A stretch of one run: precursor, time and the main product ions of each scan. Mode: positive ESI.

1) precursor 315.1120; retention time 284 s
81.0402 107
83.0546 56
91.0244 47
93.0417 68
95.0572 176
105.0062 513
105.0451 50
107.0585 43
109.0748 59
121.0738 62
133.0768 88
135.0933 58
147.0963 40
149.0371 999
150.0407 148
153.1049 45
161.1106 46
163.0505 52
279.2215 46

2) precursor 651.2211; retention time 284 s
84.9984 41
99.0527 45
127.0127 50
135.0926 47
145.0263 157
149.0389 75
163.0400 117
191.1576 41
205.1774 77
251.1206 53
293.1966 52
310.1414 45
333.1941 207
334.2054 60
335.2111 182
336.2154 50
337.0946 999
337.1495 52
337.2261 549
338.0987 256
338.2261 88
339.2401 183
459.1721 42
649.4124 236

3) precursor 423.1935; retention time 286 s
105.0062 65
107.0564 18
110.0074 71
110.0446 21
123.0142 29
135.0580 25
138.0395 21
148.0982 18
157.0817 29
163.0903 35
167.0411 24
173.0401 197
175.1254 20
185.0548 63
191.1235 45
203.0876 24
204.0914 19
205.0991 63
210.0693 46
219.1208 86
237.1079 18
237.1288 21
251.1518 38
255.1209 48
277.0797 18
279.1553 24
280.1512 32
283.1222 21
297.1381 31
325.1576 21
343.1432 84
365.0922 20
421.1815 23
421.2281 23
421.2781 26
423.1931 999

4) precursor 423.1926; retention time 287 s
105.0051 50
105.0436 60
110.0064 87
123.0164 71
129.0773 52
135.0909 59
140.0463 90
149.0758 46
151.0537 52
153.0699 52
159.0219 66
171.0987 51
173.0385 100
173.1123 48
177.1058 103
185.0507 68
191.1256 237
201.1079 46
203.0875 53
205.1018 81
210.0689 137
219.1221 264
220.1225 131
221.1004 52
234.1313 48
241.1046 87
251.1492 160
255.1247 48
265.1348 49
279.1442 222
283.1795 77
309.1238 46
335.1467 53
365.0954 56
420.3278 47
423.1931 999

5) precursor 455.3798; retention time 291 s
69.0373 45
95.0585 105
109.0733 86
110.0436 25
116.0448 378
117.0458 37
123.0901 53
140.0448 531
141.0490 49
147.0924 32
151.1257 29
158.0601 129
159.0604 33
221.2118 85
239.2261 72
255.1205 29
277.1743 26
281.1671 54
298.2658 38
299.1940 28
305.1633 33
309.1621 47
327.1683 88
333.1957 27
345.1883 48
350.2938 26
352.3102 26
363.2045 29
378.2880 106
396.3023 431
397.3081 132
398.3232 41
453.2455 45
453.3147 26
453.3647 28
455.3783 999

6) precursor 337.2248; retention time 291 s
79.0232 67
80.0280 40
81.0400 272
82.0433 91
93.0406 40
95.0569 281
96.0605 175
121.0727 49
123.0552 999
123.0883 49
124.0588 528
125.0643 44
133.0384 68
133.0748 46
134.0426 40
145.0774 49
147.0904 43
151.0528 523
151.0879 40
152.0562 370
153.0574 49
169.1017 645
170.0659 64
170.1051 604
173.0374 242
173.1121 41
197.0974 249
198.1011 270
199.0998 54
208.0896 51
225.1560 40
244.1441 65
271.1210 57
335.2101 525

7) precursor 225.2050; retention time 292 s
67.0222 265
69.0369 85
79.0232 150
81.0394 713
83.0551 84
93.0409 125
94.0348 52
95.0570 999
109.0746 318
113.9371 65
118.9866 55
120.0537 67
132.9374 68
140.9994 58
145.0122 60
145.0772 68
152.0397 71
158.9706 53
165.0505 76
166.0582 55
167.0156 90
167.0466 105
168.9951 94
177.0484 176
178.0581 81
179.0198 52
183.0470 72
184.1864 54
194.0511 61
201.0228 94
201.0599 51
211.0525 90
215.0448 95
223.0586 113

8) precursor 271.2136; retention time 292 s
67.0222 145
69.0399 54
79.0224 47
81.0397 543
83.0552 90
93.0409 129
95.0569 999
96.0593 43
107.0577 47
109.0747 409
110.0774 68
123.0570 61
123.0913 150
137.1083 76
151.1261 56
207.1928 51

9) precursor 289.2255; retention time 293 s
67.0221 111
69.0381 136
79.0233 105
81.0402 413
83.0545 107
93.0381 51
95.0571 999
97.0731 63
107.0577 42
109.0741 452
111.0545 45
111.0885 44
119.0592 72
121.0765 48
123.0921 98
135.0552 40
137.0737 43
137.1099 95
151.1258 92
161.0758 74
207.1929 56
233.1360 76
249.1698 298

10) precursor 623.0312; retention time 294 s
269.9242 37
289.9331 66
329.9478 50
331.9440 73
351.9518 36
393.9616 108
413.9720 62
415.9671 66
455.9816 134
457.9749 40
475.9895 169
477.9851 315
540.0038 788
541.0040 67
558.0156 279
623.0318 999

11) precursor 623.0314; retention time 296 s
287.9391 33
331.9442 63
333.9389 50
351.9540 73
353.9446 42
393.9659 125
395.9597 43
413.9696 154
415.9622 144
455.9815 135
457.9825 46
475.9892 113
477.9831 302
540.0032 743
541.0103 84
558.0153 195
559.0180 41
623.0319 999

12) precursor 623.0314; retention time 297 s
289.9290 69
290.9165 37
311.9342 39
329.9471 46
331.9444 92
351.9514 51
393.9638 160
413.9711 85
415.9626 79
455.9826 155
457.9791 59
475.9887 166
477.9846 266
478.9878 37
540.0036 771
541.0070 61
558.0155 255
559.0225 44
623.0303 999

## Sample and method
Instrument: impact HD
Preparation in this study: Culture on ISP2 agar 4 days, extracted with 50% MeOH/water, freeze-dried and resuspended; UltiMate 3000 UPLC, Kinetex 1.7 um C18 column, Bruker Maxis Impact Q-TOF, ESI positive.
Medium: ISP2 agar
Extract: 50% methanol in water
Run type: medium control
Method: C18 reversed phase, positive ESI, Q-TOF (impact HD)
Project: Amycolatopsis sp AA4 - small dataset
Repository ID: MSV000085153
